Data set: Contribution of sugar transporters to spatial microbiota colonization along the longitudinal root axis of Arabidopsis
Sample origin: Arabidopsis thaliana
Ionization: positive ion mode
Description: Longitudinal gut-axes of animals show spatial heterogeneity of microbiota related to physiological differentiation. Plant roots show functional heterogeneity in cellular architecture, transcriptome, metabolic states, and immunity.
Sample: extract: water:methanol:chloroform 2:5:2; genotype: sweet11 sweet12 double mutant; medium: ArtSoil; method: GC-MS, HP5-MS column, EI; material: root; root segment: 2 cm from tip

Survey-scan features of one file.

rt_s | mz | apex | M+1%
750 | 326.0 | 3.5e3 | -
750 | 323.0 | 3.4e3 | 34
750 | 578.2 | 3.2e3 | -
750 | 87.0 | 2.6e3 | -
750 | 458.9 | 2.3e3 | 37
750 | 231.1 | 1.8e3 | -
750 | 285.0 | 1.8e3 | -
750 | 312.9 | 1.6e3 | -
750 | 296.9 | 1.5e3 | -
750 | 85.0 | 1.5e3 | -
750 | 370.9 | 1.4e3 | 39
750 | 489.1 | 7.5e3 | -
750 | 279.0 | 2.3e3 | -
750 | 383.9 | 1.9e3 | -
750 | 176.9 | 1.6e3 | -
750 | 310.9 | 1.5e3 | -
751 | 475.0 | 1.7e3 | 40
753 | 217.0 | 2.3e3 | -
758 | 307.1 | 1.6e3 | -
758 | 275.1 | 1.8e3 | -
758 | 217.1 | 8.6e3 | -
758 | 204.0 | 1.6e3 | -
759 | 221.0 | 3.7e3 | -
759 | 245.1 | 3.3e3 | -
759 | 342.1 | 1.4e3 | -
760 | 133.0 | 4.5e3 | -
760 | 258.1 | 3.3e3 | -
760 | 159.0 | 2.6e3 | -
760 | 115.0 | 2.4e3 | -
760 | 190.0 | 2.0e3 | -
760 | 146.0 | 2.0e3 | -
760 | 203.0 | 1.6e3 | -
760 | 141.1 | 1.2e4 | 17
760 | 132.1 | 1.2e4 | -
760 | 188.0 | 9.8e3 | -
760 | 74.0 | 5.9e3 | -
760 | 218.1 | 5.1e3 | -
760 | 100.0 | 5.0e3 | -
760 | 202.0 | 4.3e3 | -
760 | 118.0 | 1.9e3 | -
760 | 215.1 | 1.8e3 | -
760 | 348.1 | 1.8e3 | 35
760 | 333.1 | 1.4e3 | -
760 | 219.0 | 1.4e3 | -
760 | 117.1 | 8.1e3 | -
760 | 189.0 | 2.8e3 | -
760 | 246.1 | 1.5e3 | -
760 | 114.0 | 1.4e3 | -
760 | 100.9 | 1.4e3 | -
761 | 213.1 | 2.6e3 | -
761 | 305.1 | 2.2e3 | 29
761 | 128.0 | 1.8e3 | -
761 | 243.0 | 1.8e3 | -
761 | 408.2 | 1.4e3 | -
761 | 271.0 | 3.9e3 | 27
761 | 103.0 | 3.6e3 | -
761 | 307.1 | 1.8e3 | 28
764 | 197.0 | 2.5e3 | -
764 | 212.1 | 1.8e3 | -
765 | 146.0 | 1.4e3 | -
765 | 174.0 | 2.8e3 | -
767 | 197.0 | 2.7e3 | -
767 | 155.0 | 1.7e3 | -
767 | 212.1 | 1.5e3 | -
768 | 71.0 | 1.6e3 | -
769 | 221.0 | 2.4e3 | -
769 | 276.1 | 1.6e3 | -
769 | 103.0 | 8.8e3 | 13
769 | 277.1 | 1.8e3 | 32
770 | 307.1 | 6.3e3 | 34
770 | 205.0 | 2.5e3 | -
770 | 217.1 | 1.1e4 | 26
770 | 187.1 | 1.1e4 | 16
770 | 117.0 | 5.9e3 | -
770 | 139.1 | 5.1e3 | -
770 | 204.0 | 5.0e3 | -
770 | 138.0 | 3.6e3 | -
770 | 95.0 | 2.7e3 | -
770 | 93.0 | 2.2e3 | -
770 | 142.9 | 1.4e3 | -
770 | 121.0 | 1.4e3 | -
770 | 169.1 | 8.1e3 | -
770 | 303.1 | 7.6e3 | 29
770 | 129.0 | 5.3e3 | -
770 | 185.0 | 3.0e3 | -
770 | 97.0 | 2.9e3 | -
770 | 171.0 | 1.8e3 | -
770 | 170.0 | 1.8e3 | -
770 | 416.2 | 1.8e3 | 33
770 | 213.0 | 1.4e3 | -
770 | 150.0 | 1.4e3 | -
770 | 313.0 | 1.4e3 | 33
770 | 239.0 | 1.4e3 | 21
771 | 157.0 | 4.9e3 | -
771 | 230.1 | 2.1e3 | -
772 | 83.1 | 5.2e3 | -
772 | 90.1 | 4.4e3 | -
772 | 229.1 | 3.5e3 | -
772 | 116.0 | 3.4e3 | -
772 | 115.0 | 2.1e3 | -
772 | 145.0 | 1.9e3 | -
772 | 160.0 | 1.4e3 | -
772 | 84.0 | 4.9e3 | -
772 | 158.0 | 3.4e3 | -
772 | 243.1 | 3.2e3 | -
772 | 140.0 | 1.7e3 | -
772 | 172.0 | 1.6e3 | -
772 | 144.0 | 1.4e3 | -
772 | 142.0 | 1.4e3 | -
772 | 295.0 | 1.9e3 | -
774 | 268.0 | 6.4e3 | 29
774 | 199.1 | 2.1e3 | -
775 | 217.1 | 2.8e3 | -
775 | 205.1 | 2.3e3 | -
775 | 203.0 | 2.0e3 | -
775 | 306.0 | 1.9e3 | -
775 | 105.0 | 1.9e3 | -
775 | 91.0 | 1.8e3 | -
775 | 221.1 | 9.3e3 | 24
775 | 129.0 | 5.2e3 | -
775 | 145.0 | 3.0e3 | -
775 | 146.1 | 2.3e3 | -
775 | 288.0 | 1.6e3 | 32
775 | 165.0 | 3.0e3 | -
775 | 261.1 | 3.0e3 | 30
775 | 219.1 | 1.8e3 | -
775 | 171.0 | 1.5e3 | -
775 | 118.9 | 1.4e3 | -
775 | 275.1 | 7.5e3 | 23
775 | 128.0 | 2.3e3 | -
775 | 89.0 | 2.0e3 | -
776 | 272.0 | 1.5e3 | -
777 | 231.0 | 1.6e3 | -
778 | 179.1 | 3.0e3 | -
778 | 82.0 | 2.6e3 | -
778 | 81.0 | 2.4e3 | -
778 | 151.1 | 1.8e3 | -
778 | 124.0 | 1.4e3 | -
778 | 321.1 | 4.7e3 | -
778 | 83.0 | 3.7e3 | -
778 | 137.1 | 3.6e3 | -
778 | 161.0 | 2.6e3 | -
778 | 96.0 | 2.5e3 | -
778 | 109.0 | 2.4e3 | -
778 | 111.0 | 2.2e3 | -
778 | 125.1 | 2.2e3 | -
778 | 160.1 | 1.0e4 | -
778 | 189.0 | 5.4e3 | -
778 | 123.1 | 3.7e3 | -
778 | 180.1 | 2.9e3 | -
778 | 305.0 | 2.0e3 | -
778 | 95.0 | 1.9e3 | -
778 | 322.1 | 1.7e3 | -
778 | 165.0 | 1.6e3 | -
778 | 190.0 | 1.4e3 | -
778 | 84.0 | 2.3e3 | -
778 | 138.0 | 2.0e3 | -
778 | 293.1 | 1.7e3 | -
779 | 255.0 | 3.5e3 | -
779 | 345.1 | 4.1e3 | 30
779 | 309.1 | 3.0e3 | 31
782 | 191.0 | 1.3e4 | 20
782 | 129.0 | 1.1e4 | -
782 | 189.0 | 8.4e3 | 22
782 | 133.0 | 6.2e3 | -
782 | 103.0 | 6.1e3 | -
782 | 143.0 | 3.8e3 | 19
782 | 161.0 | 3.2e3 | 20
782 | 101.0 | 2.8e3 | -
782 | 155.0 | 2.7e3 | -
782 | 171.0 | 2.4e3 | -
782 | 81.0 | 2.1e3 | -
782 | 116.0 | 2.0e3 | -
782 | 142.0 | 2.0e3 | -
782 | 317.1 | 2.0e3 | 27
782 | 177.0 | 1.7e3 | -
782 | 220.0 | 1.7e3 | -
782 | 245.0 | 1.7e3 | -
782 | 231.0 | 1.5e3 | -
782 | 117.0 | 5.0e3 | -
782 | 243.1 | 4.1e3 | -
782 | 113.0 | 1.6e3 | -
783 | 260.1 | 2.5e3 | -
783 | 70.0 | 2.1e3 | -
784 | 157.0 | 2.0e3 | -
784 | 242.2 | 6.8e3 | -
784 | 146.1 | 1.8e3 | -
784 | 369.1 | 5.3e3 | 38
784 | 223.0 | 4.1e3 | 23
784 | 208.0 | 4.0e3 | -
784 | 267.0 | 1.8e3 | 31
785 | 295.1 | 1.2e4 | 28
785 | 281.0 | 9.4e3 | 27
785 | 222.0 | 8.0e3 | -
785 | 341.0 | 5.0e3 | 35
785 | 355.0 | 2.5e3 | 37
785 | 326.9 | 2.5e3 | -
785 | 429.0 | 1.6e3 | 36
785 | 208.9 | 1.8e3 | 20
786 | 217.0 | 3.0e3 | -
788 | 212.1 | 2.5e3 | -
788 | 197.1 | 4.5e3 | -
789 | 146.1 | 1.4e3 | -
790 | 285.2 | 1.4e3 | 26
791 | 416.2 | 2.8e3 | 43
795 | 293.1 | 1.5e3 | -
795 | 304.1 | 7.1e3 | -
795 | 305.1 | 5.7e3 | -
795 | 100.0 | 5.5e3 | -
795 | 202.1 | 4.7e3 | -
795 | 115.0 | 4.7e3 | -
795 | 200.1 | 4.3e3 | -
795 | 255.1 | 3.1e3 | -
795 | 212.1 | 2.7e3 | -
795 | 331.1 | 2.1e3 | -
795 | 347.1 | 2.0e3 | 35
795 | 288.1 | 1.9e3 | -
795 | 83.0 | 1.9e3 | -
795 | 85.0 | 1.7e3 | -
795 | 130.0 | 1.1e4 | -
795 | 188.1 | 1.0e4 | -
795 | 344.2 | 8.5e3 | -
795 | 221.1 | 8.4e3 | -
795 | 116.0 | 7.4e3 | -
795 | 211.1 | 7.1e3 | -
795 | 345.1 | 6.8e3 | -
795 | 230.1 | 6.5e3 | -
795 | 139.1 | 6.4e3 | -
795 | 113.0 | 6.0e3 | -
795 | 245.1 | 5.7e3 | -
795 | 329.1 | 5.7e3 | -
795 | 134.0 | 5.7e3 | -
795 | 301.1 | 5.7e3 | 33
795 | 244.1 | 5.5e3 | -
795 | 89.0 | 5.0e3 | -
795 | 175.0 | 4.9e3 | -
795 | 172.1 | 4.3e3 | -
795 | 419.2 | 4.2e3 | 38
795 | 158.0 | 4.1e3 | -
795 | 346.1 | 3.6e3 | -
795 | 145.0 | 3.4e3 | -
795 | 271.2 | 3.3e3 | -
795 | 434.2 | 3.1e3 | 30
795 | 231.1 | 3.0e3 | -
795 | 154.1 | 3.0e3 | -
795 | 114.0 | 2.8e3 | -
795 | 214.0 | 2.8e3 | -
795 | 112.0 | 2.7e3 | -
795 | 201.1 | 2.6e3 | -
795 | 260.1 | 2.6e3 | -
795 | 330.1 | 2.5e3 | -
795 | 159.0 | 2.5e3 | -
795 | 84.0 | 2.4e3 | -
795 | 246.1 | 2.3e3 | -
795 | 292.1 | 2.3e3 | -
795 | 173.0 | 2.1e3 | -
795 | 140.0 | 2.0e3 | -
795 | 174.0 | 2.0e3 | -
795 | 86.9 | 2.0e3 | -
795 | 160.0 | 1.9e3 | -
795 | 170.1 | 1.7e3 | -
795 | 272.1 | 1.6e3 | -
795 | 151.0 | 1.6e3 | -
795 | 71.0 | 1.6e3 | -
795 | 153.0 | 1.6e3 | -
795 | 213.0 | 1.5e3 | -
795 | 70.0 | 1.5e3 | -
795 | 247.0 | 1.5e3 | -
795 | 420.1 | 1.4e3 | -
796 | 101.1 | 7.6e3 | -
796 | 306.1 | 7.2e3 | -
796 | 291.1 | 6.7e3 | -
796 | 422.2 | 6.4e3 | 40
796 | 72.1 | 6.1e3 | -
796 | 132.0 | 5.1e3 | -
796 | 143.0 | 4.2e3 | -
796 | 102.1 | 3.2e3 | -
796 | 161.0 | 3.1e3 | -
796 | 135.0 | 3.0e3 | -
796 | 163.0 | 2.9e3 | -
796 | 177.0 | 2.8e3 | -
796 | 215.1 | 2.6e3 | -
796 | 222.0 | 2.3e3 | -
796 | 187.0 | 2.2e3 | -
796 | 142.0 | 2.2e3 | -
796 | 81.0 | 2.1e3 | -
796 | 61.0 | 1.9e3 | -
796 | 144.0 | 1.9e3 | -
796 | 257.0 | 1.7e3 | -
796 | 85.9 | 1.5e3 | -
796 | 171.0 | 4.3e3 | -
796 | 395.1 | 2.9e3 | 36
796 | 186.0 | 7.2e3 | -
799 | 341.0 | 3.2e3 | 36
799 | 489.0 | 1.4e3 | -
799 | 221.1 | 1.1e4 | 24
799 | 401.0 | 4.7e3 | 38
799 | 475.0 | 3.9e3 | -
799 | 281.0 | 3.6e3 | -
799 | 476.0 | 2.1e3 | -
799 | 429.0 | 1.5e3 | -
799 | 355.0 | 4.1e3 | 38
799 | 403.0 | 1.6e3 | 34
799 | 477.0 | 1.4e3 | 39
799 | 326.9 | 1.4e3 | -
799 | 459.0 | 2.2e3 | -
802 | 271.2 | 3.4e3 | 25
803 | 279.0 | 2.4e3 | 32
803 | 295.1 | 9.1e3 | 28
804 | 146.0 | 1.5e3 | -
805 | 205.0 | 2.4e3 | -
805 | 161.0 | 4.6e3 | 15
806 | 116.0 | 1.0e4 | -
806 | 103.0 | 6.0e3 | -
806 | 146.0 | 1.7e3 | -
806 | 145.0 | 1.4e3 | -
806 | 101.0 | 3.4e3 | -
806 | 88.0 | 1.8e3 | -
806 | 87.0 | 1.9e3 | -
806 | 345.1 | 1.7e3 | 36
807 | 98.0 | 1.5e3 | -
809 | 259.1 | 5.0e3 | 21
809 | 349.1 | 4.2e3 | 30
810 | 185.0 | 2.3e3 | -
810 | 169.0 | 1.9e3 | -
810 | 212.0 | 1.6e3 | -
810 | 99.0 | 7.8e3 | -
810 | 84.0 | 7.2e3 | -
810 | 72.0 | 5.8e3 | -
810 | 214.1 | 4.5e3 | -
810 | 198.0 | 4.1e3 | -
810 | 141.0 | 3.6e3 | -
810 | 242.1 | 3.5e3 | -
810 | 174.0 | 3.4e3 | -
810 | 70.0 | 2.4e3 | -
810 | 85.0 | 2.4e3 | -
810 | 215.0 | 2.2e3 | -
810 | 71.0 | 1.8e3 | -
810 | 199.0 | 1.7e3 | -
810 | 98.0 | 1.5e3 | -
811 | 189.0 | 6.8e3 | -
811 | 213.1 | 4.0e3 | -
811 | 226.0 | 2.8e3 | -
811 | 86.0 | 2.3e3 | -
811 | 111.0 | 2.2e3 | -
811 | 355.0 | 1.7e3 | -
811 | 270.1 | 3.2e3 | 27
811 | 153.1 | 2.7e3 | -
811 | 356.1 | 2.1e3 | -
811 | 190.0 | 2.0e3 | -
811 | 228.0 | 1.7e3 | -
811 | 292.1 | 1.2e4 | -
811 | 307.1 | 6.4e3 | 32
811 | 335.1 | 2.7e3 | 30
811 | 430.1 | 1.9e3 | 40
811 | 294.1 | 1.7e3 | -
811 | 333.1 | 1.3e4 | -
811 | 103.0 | 9.5e3 | -
811 | 319.1 | 5.7e3 | 34
811 | 334.1 | 5.2e3 | -
811 | 293.1 | 4.6e3 | -
811 | 306.1 | 1.9e3 | -
811 | 277.1 | 1.8e3 | -
811 | 322.1 | 1.5e3 | -
811 | 117.0 | 6.9e3 | -
811 | 394.2 | 6.9e3 | 38
811 | 305.1 | 2.6e3 | -
811 | 393.1 | 2.4e3 | -
811 | 511.2 | 1.7e3 | 50
811 | 331.1 | 1.4e3 | -
812 | 299.1 | 1.0e4 | 26
812 | 357.1 | 9.0e3 | 36
812 | 315.1 | 2.6e3 | 32
812 | 370.1 | 2.2e3 | 27
812 | 256.0 | 1.4e3 | -
812 | 445.1 | 2.3e3 | 48
813 | 87.0 | 1.7e3 | -
813 | 146.1 | 5.8e3 | -
813 | 140.0 | 4.7e3 | -
813 | 111.0 | 1.8e3 | -
813 | 392.1 | 1.4e3 | -
814 | 114.1 | 1.2e4 | -
814 | 230.1 | 1.2e4 | -
814 | 204.1 | 1.1e4 | -
814 | 130.0 | 1.0e4 | -
814 | 273.1 | 9.5e3 | 22
814 | 116.0 | 9.1e3 | -
814 | 115.0 | 8.6e3 | -
814 | 362.2 | 8.6e3 | 37
814 | 132.0 | 8.5e3 | -
814 | 142.0 | 8.2e3 | -
814 | 188.1 | 8.1e3 | -
814 | 344.2 | 6.8e3 | -
814 | 72.1 | 6.8e3 | -
814 | 228.1 | 6.5e3 | -
814 | 76.0 | 6.2e3 | -
814 | 84.0 | 5.6e3 | -
814 | 83.1 | 5.4e3 | -
814 | 244.1 | 5.3e3 | -
814 | 272.1 | 5.2e3 | -
